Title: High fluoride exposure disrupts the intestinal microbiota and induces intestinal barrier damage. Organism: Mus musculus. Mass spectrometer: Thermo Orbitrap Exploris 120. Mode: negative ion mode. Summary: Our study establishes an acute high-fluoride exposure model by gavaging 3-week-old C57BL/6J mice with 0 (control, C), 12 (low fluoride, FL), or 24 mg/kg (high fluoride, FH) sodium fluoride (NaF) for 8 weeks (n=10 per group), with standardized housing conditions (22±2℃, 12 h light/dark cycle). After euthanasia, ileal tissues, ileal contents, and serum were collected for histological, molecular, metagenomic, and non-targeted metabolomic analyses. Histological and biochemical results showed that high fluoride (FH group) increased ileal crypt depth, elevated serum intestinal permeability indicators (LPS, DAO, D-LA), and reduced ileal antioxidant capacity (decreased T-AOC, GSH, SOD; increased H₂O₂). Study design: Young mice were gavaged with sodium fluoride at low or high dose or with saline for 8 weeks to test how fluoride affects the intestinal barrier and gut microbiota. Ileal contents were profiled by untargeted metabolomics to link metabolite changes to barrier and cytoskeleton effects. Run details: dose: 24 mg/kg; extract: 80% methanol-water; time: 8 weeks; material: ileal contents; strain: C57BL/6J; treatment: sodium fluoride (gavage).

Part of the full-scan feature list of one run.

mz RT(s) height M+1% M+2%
469.2616 412 3.5e6 38 8
716.5955 412 1.3e6 - -
132.8676 412 1.2e6 - -
690.5801 412 9.3e5 46 45
798.5539 412 7.5e5 - -
672.4500 412 6.3e5 - -
425.2354 412 5.8e5 - -
885.5478 412 4.6e5 - -
723.4310 412 4.4e5 - -
412.2881 412 3.3e6 24 -
654.4393 412 2.7e6 58 19
341.1415 412 1.1e6 23 -
354.3000 412 8.6e5 28 -
512.2133 412 2.0e6 38 -
132.8999 412 1.8e6 - -
529.1193 412 1.2e6 - -
599.4993 412 1.1e6 - -
448.2648 412 5.7e5 - -
313.2742 412 4.5e5 - -
138.8898 412 4.2e5 - -
137.8916 413 1.2e6 - -
593.4052 413 5.6e5 41 -
454.2256 413 4.2e5 - -
396.2237 414 9.1e5 34 -
144.9171 414 5.5e5 - -
409.2439 414 4.8e5 - -
423.2591 414 4.2e5 42 -
433.1531 414 1.7e6 40 10
373.1977 414 8.7e5 - -
94.8093 414 6.1e5 - -
703.5720 414 5.7e5 - -
197.8076 415 1.6e6 - -
689.5565 415 1.2e6 51 -
195.8105 415 1.1e6 - -
704.5748 415 4.3e5 - -
199.8045 415 6.7e5 - -
153.8683 415 4.9e5 - -
299.2586 416 4.3e5 - -
144.9294 416 4.7e5 - -
429.1735 416 4.3e5 38 -
234.8194 416 9.6e5 - -
367.2634 416 4.2e5 23 -
244.8482 418 5.9e5 - -
356.3242 418 3.7e6 - -
409.2042 419 1.2e6 35 -
100.9385 419 7.2e5 - -
102.9376 419 5.0e5 - -
391.2974 419 5.7e5 30 38
200.8585 419 2.3e6 - -
100.9292 419 6.8e5 - -
100.9294 419 6.3e5 - -
455.2460 420 2.2e6 36 8
423.3082 420 6.3e5 - -
567.4620 420 2.8e6 42 9
395.3521 420 5.6e5 38 -
357.3271 420 5.3e5 - -
117.9284 420 2.5e6 - -
405.1729 420 1.8e6 29 8
616.5151 420 1.4e6 - -
606.4848 421 6.4e5 - -
201.8586 421 5.8e5 - -
688.4447 421 6.0e5 52 14
617.5182 421 5.5e5 - -
438.2771 421 4.9e5 27 34
380.3153 421 1.9e6 25 -
502.2257 421 1.5e6 39 9
379.3208 424 2.0e6 - -
407.2465 424 1.5e6 - -
624.5199 424 7.3e5 45 -
100.9291 425 5.0e5 - -
380.3248 425 4.9e5 - -
417.3131 425 4.2e5 - -
368.3161 426 1.5e6 28 -
449.3239 427 7.1e5 - -
481.2619 428 2.5e6 34 -
526.2470 430 4.7e5 30 -
464.2928 430 1.6e6 - -
491.3145 430 5.1e5 30 -
466.2897 430 4.5e5 - -
483.2776 430 1.9e6 - -
496.3033 430 1.8e6 32 6
857.6391 430 8.3e5 59 16
568.2343 430 4.9e5 42 -
100.9293 430 4.7e5 - -
596.2284 430 5.1e5 43 -
377.2719 430 4.5e5 30 -
284.8406 432 5.0e5 24 -
399.1834 433 9.5e5 31 -
195.9972 433 4.3e5 - -
431.1886 434 3.9e6 29 5
425.2354 435 1.2e6 33 8
462.3192 436 4.4e5 - -
312.8355 436 3.2e6 24 -
494.2570 436 2.8e6 39 8
623.4994 436 2.0e6 33 -
453.2660 436 9.4e5 36 -
599.5034 436 7.5e5 - -
451.3398 436 5.6e5 - -
430.3083 436 1.3e6 29 29
316.9471 436 4.8e5 - -
457.3276 436 4.3e5 - -
572.4806 437 2.8e6 - -
443.2459 437 1.5e6 44 -
113.9260 437 1.3e6 - -
439.2511 437 5.4e5 36 -
717.5989 437 5.0e5 - -
409.2252 437 4.7e5 - -
661.4672 437 8.6e5 43 -
248.9600 437 7.6e5 - -
916.6675 437 6.9e5 76 37
533.2912 437 5.4e5 - -
84.9386 437 4.4e5 - -
817.6230 437 4.3e5 - -
128.9283 437 1.2e6 - -
133.9233 437 1.1e6 - -
527.3176 437 8.5e5 39 -
574.4785 437 7.7e5 - -
610.5403 437 7.3e5 36 -
419.3285 437 6.6e5 - -
616.5157 437 6.2e5 38 -
846.6662 437 5.3e5 56 -
624.5234 437 5.2e5 46 -
144.0412 437 5.1e5 - -
715.5118 437 4.9e5 - -
545.2928 437 4.9e5 - -
497.2901 437 4.5e5 - -
118.9266 438 3.2e6 - -
726.6240 438 1.8e6 52 15
700.6082 438 1.6e6 40 11
635.4157 438 1.3e6 - -
187.9415 438 1.0e6 - -
481.3523 438 8.0e5 37 -
484.2800 438 7.9e5 - -
232.9314 438 7.3e5 - -
293.1753 438 6.7e5 - -
356.3242 438 6.0e5 - -
369.3366 438 5.9e5 - -
872.6821 438 5.8e5 54 -
474.2851 438 5.4e5 - -
467.2999 438 5.2e5 41 -
451.3779 438 4.8e5 - -
684.6139 438 4.6e5 38 -
582.5092 438 3.8e6 38 19
476.2774 438 2.4e6 28 -
165.0190 438 1.8e6 - -
583.2551 438 1.8e6 36 13
99.9256 438 1.6e6 - -
890.6914 438 1.4e6 - -
230.0527 438 1.2e6 - -
187.0469 438 1.2e6 - -
689.5209 438 9.2e5 40 -
816.6191 438 9.2e5 - -
557.2991 438 8.4e5 38 -
888.6758 438 7.9e5 - -
690.5801 438 7.6e5 51 -
215.0324 438 7.3e5 - -
283.1081 438 7.0e5 - -
588.4660 438 6.4e5 44 -
467.3108 438 5.1e5 - -
311.2011 438 4.9e5 - -
130.9289 438 4.4e5 - -
341.3052 438 4.3e5 - -
600.5128 438 4.2e5 - -
507.2721 438 2.4e6 26 -
452.2772 438 2.2e6 - -
442.1655 438 1.7e6 28 -
616.4610 438 1.6e6 39 15
574.4509 438 1.5e6 35 -
479.2771 438 1.1e6 23 -
454.3316 438 7.9e5 46 -
255.2325 438 6.6e5 - -
714.5072 438 6.0e5 - -
602.4816 438 5.3e5 - -
418.0706 438 5.2e5 - -
229.9367 438 5.0e5 - -
409.3676 438 4.6e5 - -
714.6242 438 4.4e5 - -
473.2819 438 1.5e6 - -
146.9272 438 1.3e6 14 -
716.5954 438 9.7e5 - -
573.4838 438 9.7e5 - -
194.9054 438 7.1e5 - -
129.0191 438 5.4e5 - -
529.3149 438 4.9e5 - -
636.4194 438 4.6e5 - -
573.2915 438 4.6e5 - -
416.0736 438 4.6e5 - -
599.4793 439 8.5e5 24 -
637.4303 439 8.3e5 - -
891.6954 439 7.2e5 - -
678.4395 439 3.7e6 58 17
374.1312 439 2.5e6 23 41
594.3948 439 1.5e6 44 16
144.9311 439 6.9e5 - -
100.9595 439 4.8e5 - -
328.9030 439 6.5e5 - -
886.5516 439 4.8e5 - -
607.4207 440 2.7e6 43 12
100.9289 440 9.1e5 - -
597.3919 440 6.7e5 35 42
885.5481 440 9.0e5 - -
216.8534 441 1.5e6 - -
257.8560 441 7.9e5 - -
100.9289 441 5.4e5 - -
260.9158 442 1.0e6 - -
403.1628 442 8.4e5 21 38
292.8533 442 4.8e5 - -
551.0934 443 1.3e6 25 85
408.8460 443 1.1e6 - -
410.8413 443 8.1e5 14 33
701.0192 443 7.8e5 27 48
699.0235 443 6.2e5 32 -
556.7769 443 6.0e5 - -
558.7720 443 6.0e5 - -
130.9394 443 5.4e5 - -
150.9161 443 4.7e5 - -
492.7806 443 3.8e6 16 34
332.8258 443 1.5e6 7 42
90.9334 443 8.5e5 - -
296.8692 443 7.1e5 - -
480.7563 443 5.3e5 - -
496.7758 443 4.4e5 - -
482.7524 443 4.2e5 - -
148.9185 444 2.9e6 - -
102.9334 444 2.9e6 - -
638.7152 444 2.2e6 18 76
636.7192 444 1.4e6 16 -
330.8300 444 1.3e6 - -
642.7085 444 7.5e5 27 37
440.7818 444 7.2e5 19 74
514.7133 444 5.7e5 21 101
298.8645 444 5.2e5 - -
786.6457 444 4.4e5 - -
610.7206 444 4.3e5 - -
148.9387 444 1.7e6 - -
366.7835 444 1.5e6 12 73
104.9288 444 1.2e6 - -
337.8615 444 1.2e6 - -
196.9215 444 7.8e5 - -
150.9342 444 6.4e5 - -
485.7916 444 4.2e5 - -
322.8860 444 1.9e6 - -
626.2240 444 1.1e6 33 35
470.8166 444 1.0e6 - -
324.8817 444 7.1e5 - -
189.9312 444 6.6e5 - -
472.8122 444 6.4e5 - -
339.8582 444 5.2e5 - -
91.0035 445 2.4e6 - -
174.9558 445 2.2e6 - -
362.8744 445 1.4e6 29 -
351.8664 445 8.2e5 17 43
176.8589 445 6.1e5 - -
323.8719 445 5.9e5 - -
218.8531 445 1.7e6 - -
486.7887 445 1.6e6 22 -
174.8635 445 1.5e6 - -
384.1601 445 1.4e6 30 -
220.8486 445 7.4e5 - -
320.8858 445 5.7e5 - -
599.3195 445 1.0e6 32 -
571.2884 445 4.4e5 37 -
129.9361 445 3.1e6 - -
438.7835 445 1.4e6 19 -
174.9257 445 5.3e5 - -
85.9464 445 5.1e5 - -
478.2932 446 1.0e6 - -
484.7888 446 6.4e5 - -
149.9942 446 5.9e5 - -
349.8662 446 5.1e5 22 -
624.2236 446 1.1e6 - -
91.0035 446 2.7e6 - -
364.7831 446 5.2e5 - -
121.9993 447 1.4e6 - -
494.7887 447 1.0e6 23 -
466.7938 447 9.4e5 - -
221.0851 447 5.9e5 - -
625.2261 448 4.4e5 - -
91.0035 448 3.5e6 - -
161.9132 448 5.7e5 - -
289.1206 448 1.8e6 - -
434.7133 448 7.6e5 32 -
488.6337 448 5.3e5 - -
197.8563 448 4.8e5 - -
118.9267 448 3.2e6 4 -
112.9854 448 2.7e6 - -
217.8536 448 2.7e6 - -
234.8194 448 2.4e6 - -
314.7832 448 1.8e6 22 -
257.8560 448 1.4e6 22 29
136.8914 448 1.3e6 - -
462.7080 448 8.2e5 38 56
299.7756 448 8.0e5 - -
414.7080 448 5.5e5 42 -
433.7051 448 5.1e5 - -
614.2090 448 4.7e5 43 -
134.8944 449 4.0e6 - -
199.8507 449 3.8e6 22 30
416.7029 449 2.4e6 39 23
246.8634 449 1.7e6 - -
214.8589 449 1.5e6 - -
288.8582 449 1.3e6 - -
244.8482 449 1.0e6 - -
236.8167 449 8.3e5 - -
235.8196 449 6.1e5 - -
198.8641 449 5.3e5 - -
262.8505 449 5.1e5 - -
135.8945 449 4.9e5 - -
748.0843 449 4.9e5 46 -
346.5787 449 2.1e6 44 -
512.2680 449 1.2e6 27 -
306.7491 449 9.2e5 28 37
253.7933 449 5.8e5 - -
235.8274 449 5.7e5 - -
256.8459 449 4.8e5 - -
279.6138 449 4.7e5 - -
298.6171 449 4.6e5 - -
227.9002 449 4.5e5 - -
261.8505 449 2.9e6 - -
280.8244 449 1.3e6 - -
195.8105 449 1.3e6 - -
199.8046 449 8.1e5 - -
282.8214 449 5.8e5 - -
155.8653 449 5.5e5 - -
297.7326 449 5.2e5 - -
255.7905 449 5.0e5 - -
219.8324 449 4.7e5 - -
295.7357 449 4.5e5 - -
181.0714 449 4.5e5 - -
263.7717 449 4.4e5 - -
197.8076 450 1.7e6 - -
119.9073 450 1.2e6 - -
407.7802 450 7.8e5 - -
165.8941 450 7.2e5 - -
153.8682 450 6.2e5 - -
289.6164 450 5.5e5 36 -
236.8344 450 4.9e5 - -
163.8970 450 2.1e6 - -
305.1241 450 1.6e6 32 -
362.7829 450 5.8e5 - -
287.6112 450 1.2e6 - -
316.6321 450 4.3e5 - -
115.9205 451 2.2e6 - -
436.7835 451 4.8e5 31 -
91.0035 451 3.5e6 - -
294.6007 451 9.3e5 32 -
482.7885 452 6.1e5 - -
656.7136 452 5.5e5 28 -
207.9937 452 2.1e6 17 -
694.1649 452 1.8e6 34 25
199.9963 452 1.7e6 15 -
188.9328 452 6.5e5 - -
297.1094 452 4.9e5 - -
336.8580 453 3.7e6 - -
334.8628 453 5.7e5 - -
102.9486 453 8.6e5 - -
286.6033 453 7.4e5 - -
308.8640 453 4.8e5 - -
639.2980 453 4.2e5 44 -
227.8940 454 2.2e6 - -
511.7915 454 7.4e5 - -
453.7856 454 5.0e5 - -
326.8292 454 6.8e5 10 -
180.8993 456 8.9e5 - -
134.8649 456 5.3e5 - -
206.9723 456 6.5e5 - -
132.8676 456 7.2e5 - -
187.8608 458 4.7e5 - -
89.0242 460 2.2e6 - -
75.0086 460 1.1e6 - -
297.8266 463 4.8e5 - -
87.0086 463 1.0e6 - -
307.8553 464 2.7e6 - -
75.0086 465 1.2e6 - -
498.7831 466 1.0e6 - -
145.9305 467 2.4e6 - -
197.9020 467 2.0e6 - -
89.0242 468 2.5e6 - -
163.9410 469 5.0e5 - -
233.9303 469 1.4e6 - -
252.9158 470 7.1e5 - -
352.8526 471 3.8e6 - -
205.9355 472 5.8e5 - -
75.0086 472 1.2e6 - -
89.0242 472 2.8e6 - -
209.8334 472 2.3e6 - -
453.2850 473 6.1e5 - -
89.0242 475 2.8e6 - -
96.9599 476 7.9e5 - -
198.9360 478 1.1e6 - -
87.0086 478 1.3e6 - -
96.9599 478 7.9e5 - -
112.9854 479 6.4e5 - -
